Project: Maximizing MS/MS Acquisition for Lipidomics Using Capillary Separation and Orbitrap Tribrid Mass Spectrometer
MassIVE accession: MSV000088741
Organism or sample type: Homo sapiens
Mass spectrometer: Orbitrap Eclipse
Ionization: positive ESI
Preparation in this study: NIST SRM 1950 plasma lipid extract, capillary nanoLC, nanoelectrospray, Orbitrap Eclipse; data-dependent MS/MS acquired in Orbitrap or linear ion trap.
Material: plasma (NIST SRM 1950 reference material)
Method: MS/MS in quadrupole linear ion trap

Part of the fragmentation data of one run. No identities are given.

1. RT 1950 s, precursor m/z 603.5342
265.2981 | 52.2
123.0850 | 48.2
121.1120 | 32.1
111.0881 | 35.7
109.0960 | 72.6
97.1180 | 44.0
95.0980 | 100.0
81.0471 | 93.0
69.0010 | 41.1
67.0150 | 42.2

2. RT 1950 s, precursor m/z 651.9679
584.0360 | 33.2
552.0540 | 100.0
524.9390 | 40.8
509.8970 | 63.5
468.0391 | 26.6
467.6650 | 37.7
440.7280 | 21.9
425.6880 | 29.1
383.8741 | 25.6
355.7931 | 19.1

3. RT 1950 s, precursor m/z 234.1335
217.0870 | 83.3
173.0220 | 100.0
155.0080 | 66.7
147.1191 | 8.1
111.0740 | 55.7
101.0470 | 12.3
92.9990 | 8.5
82.9510 | 12.0
54.9650 | 10.0
44.9560 | 13.8

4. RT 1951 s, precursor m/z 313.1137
148.9680 | 47.1
99.0571 | 5.3
91.1161 | 100.0
71.0400 | 5.3
57.0010 | 10.8

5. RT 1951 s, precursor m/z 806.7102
806.7040 | 10.7
747.5640 | 4.2
623.5441 | 10.2
184.1071 | 100.0
86.0981 | 5.4

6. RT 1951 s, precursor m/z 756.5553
570.5991 | 5.6
186.0000 | 12.7
185.0661 | 24.3
184.0591 | 100.0

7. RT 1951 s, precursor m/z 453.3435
435.3620 | 100.0
434.9691 | 14.1
417.5040 | 17.4
336.2730 | 22.2
227.0280 | 11.7
210.1461 | 43.7
209.1580 | 13.0
108.9361 | 11.6
100.0721 | 9.6
95.0581 | 23.9

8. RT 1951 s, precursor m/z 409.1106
349.1701 | 15.9
271.0041 | 94.0
230.9870 | 8.9
228.9521 | 100.0
113.1241 | 8.9
111.0441 | 7.9
95.0230 | 11.7
70.9810 | 10.1
69.0000 | 12.2
57.0070 | 12.0

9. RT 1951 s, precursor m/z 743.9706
623.3770 | 8.1
622.8660 | 11.6
540.8970 | 17.5
514.0450 | 4.6
513.7210 | 5.7
498.8170 | 8.4
429.7040 | 4.8
286.2470 | 100.0
185.0031 | 6.9
184.0500 | 60.4

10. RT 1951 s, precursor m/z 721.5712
619.4440 | 12.1
597.4971 | 67.6
575.5911 | 21.4
185.0650 | 23.5
184.0970 | 100.0
146.9741 | 21.3
125.0271 | 6.0
86.0480 | 4.9

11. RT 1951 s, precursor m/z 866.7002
807.6271 | 17.0
781.6691 | 5.7
722.4930 | 4.1
683.6600 | 29.8
661.6221 | 9.3
598.4891 | 4.4
184.0220 | 100.0
146.9270 | 17.0
86.1130 | 12.0

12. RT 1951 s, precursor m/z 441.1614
385.1960 | 5.7
381.4641 | 6.8
370.6790 | 5.2
356.7020 | 10.5
352.2240 | 34.2
329.0951 | 5.5
265.1981 | 5.4
159.0910 | 12.4
123.1341 | 6.6
99.0851 | 100.0

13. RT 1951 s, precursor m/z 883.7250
185.9740 | 18.6
185.0570 | 33.5
184.0361 | 100.0
86.0831 | 6.6

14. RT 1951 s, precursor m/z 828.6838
770.5670 | 4.7
646.4880 | 16.3
185.0500 | 11.9
184.0681 | 100.0
86.0721 | 6.6

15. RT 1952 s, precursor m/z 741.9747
618.8820 | 67.9
536.9570 | 100.0
509.8091 | 49.9
494.8111 | 17.3
467.7340 | 45.8
452.7030 | 56.2
425.7701 | 18.9
410.7500 | 20.0
184.1910 | 17.6
183.8790 | 12.8

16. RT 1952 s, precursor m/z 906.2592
431.0120 | 51.9
430.0641 | 49.8
360.9800 | 57.0
360.0050 | 83.8
358.9860 | 100.0
357.0770 | 87.9
356.0781 | 99.4
355.1140 | 88.9
299.1381 | 78.4
238.9901 | 57.5

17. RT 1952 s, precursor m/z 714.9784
605.1010 | 50.7
577.7650 | 33.4
542.0400 | 32.3
513.8760 | 39.7
509.9450 | 100.0
467.8660 | 77.5
440.8000 | 35.4
425.8140 | 73.3
398.8250 | 35.1
383.7770 | 66.4

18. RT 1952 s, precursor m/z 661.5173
619.8650 | 100.0
605.4800 | 45.0
537.9150 | 55.5
525.0441 | 22.7
510.8530 | 76.9
496.0230 | 55.4
468.7650 | 37.2
453.6981 | 47.3
183.8581 | 22.7
73.9970 | 52.9

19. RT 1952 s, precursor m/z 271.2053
253.1371 | 30.1
229.0871 | 70.6
147.0811 | 38.3
142.1030 | 100.0
130.0521 | 43.4
109.0750 | 28.0
99.0520 | 33.8
88.0890 | 69.0
56.9501 | 53.5
54.9850 | 30.9

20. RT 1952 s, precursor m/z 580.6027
580.6080 | 100.0
562.6201 | 51.4
312.3781 | 21.8
111.1220 | 6.7
109.1470 | 7.8
97.1260 | 11.2
83.0200 | 7.8
81.0630 | 7.6
71.0700 | 15.5
68.9620 | 5.3

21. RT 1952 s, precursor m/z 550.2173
510.9320 | 19.5
497.2621 | 21.5
468.9131 | 39.1
426.7820 | 70.6
384.7840 | 100.0
383.8330 | 9.5
356.7961 | 31.5
239.9881 | 10.8
223.0871 | 10.4
220.9671 | 12.2

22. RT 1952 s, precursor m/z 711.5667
655.5150 | 8.8
599.5170 | 15.1
570.5480 | 100.0
95.1230 | 7.4

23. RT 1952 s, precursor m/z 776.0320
715.9761 | 60.8
605.9631 | 44.0
578.8821 | 42.9
542.8220 | 74.3
514.6780 | 62.9
510.9820 | 100.0
483.8670 | 37.5
468.8510 | 60.7
426.8230 | 69.7
384.8460 | 45.8

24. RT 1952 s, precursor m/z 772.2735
716.5700 | 41.5
592.5471 | 55.0
570.6071 | 28.0
315.3210 | 100.0
314.2980 | 62.2
239.1670 | 31.9
225.0381 | 26.7
221.1131 | 26.3
184.0480 | 47.3
146.9601 | 33.3

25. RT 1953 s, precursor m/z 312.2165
267.1820 | 43.6
249.2020 | 49.1
240.0770 | 80.3
225.9600 | 51.6
225.0010 | 30.6
222.1110 | 67.6
221.0721 | 37.8
165.2050 | 33.7
147.0230 | 24.5
57.0560 | 100.0

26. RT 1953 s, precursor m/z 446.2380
359.9970 | 100.0
359.2530 | 19.5
341.9980 | 18.1
205.1220 | 19.6
204.1071 | 42.0
203.1051 | 39.0
148.9750 | 16.2
99.0331 | 88.2
91.0100 | 27.4
72.9570 | 24.8

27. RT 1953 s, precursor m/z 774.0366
300.0991 | 35.2
298.9970 | 67.2
295.0750 | 47.9
240.0921 | 42.9
239.1230 | 100.0
225.0300 | 78.3
222.0860 | 30.6
221.1131 | 73.5
166.9991 | 31.2
149.0020 | 33.3

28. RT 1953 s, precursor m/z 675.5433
657.6050 | 4.2
551.8981 | 5.3
509.8580 | 4.3
467.8730 | 4.3
425.7780 | 10.4
355.8530 | 5.5
338.3860 | 4.9
184.0800 | 100.0
86.0961 | 5.3

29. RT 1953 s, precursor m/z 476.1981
461.4641 | 22.5
372.1010 | 43.2
302.1070 | 21.5
240.9491 | 28.7
239.0280 | 20.0
226.9980 | 22.8
226.0590 | 21.1
149.0521 | 27.0
142.0350 | 100.0
88.0340 | 25.4

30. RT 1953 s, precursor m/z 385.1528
358.7500 | 45.7
331.0600 | 50.6
300.9650 | 60.4
297.1021 | 37.1
241.0670 | 62.5
227.0361 | 100.0
226.0341 | 43.0
225.0120 | 88.0
223.0850 | 50.3
149.1110 | 42.3
